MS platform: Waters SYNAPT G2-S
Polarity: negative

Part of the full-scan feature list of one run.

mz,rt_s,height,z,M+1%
421.107,293,7.6e2,-,-
355.195,293,6.1e2,-,-
391.132,293,6.0e2,-,-
278.101,297,3.2e3,-,-
259.060,297,2.2e3,-,-
389.175,297,2.1e3,-,-
258.036,297,2.0e3,-,-
298.174,297,1.5e3,-,-
265.069,297,9.9e2,-,-
360.144,297,9.5e2,-,-
349.126,297,9.4e2,-,-
366.160,297,8.0e2,-,-
321.097,301,4.3e3,-,-
274.001,301,4.3e3,-,-
401.048,301,1.6e3,-,-
363.101,301,1.4e3,-,-
189.055,301,1.3e3,-,-
509.158,301,9.6e2,-,-
351.138,304,5.1e3,-,-
271.107,304,4.0e3,-,-
423.163,304,3.2e3,-,-
207.010,304,3.1e3,-,-
245.043,304,2.3e3,-,-
417.147,304,1.6e3,-,-
482.216,304,1.6e3,-,-
383.148,304,1.5e3,-,-
453.071,304,1.4e3,-,-
193.049,304,9.1e2,-,-
207.064,304,8.5e2,-,-
288.086,304,8.0e2,-,-
478.230,304,7.0e2,-,-
313.105,304,6.8e2,-,-
130.087,309,5.7e3,-,-
317.100,309,4.9e3,-,-
293.147,309,4.4e3,-,-
181.050,309,4.4e3,-,-
375.104,309,3.6e3,-,-
447.085,309,3.5e3,-,-
303.085,309,2.6e3,-,-
240.084,309,2.2e3,-,-
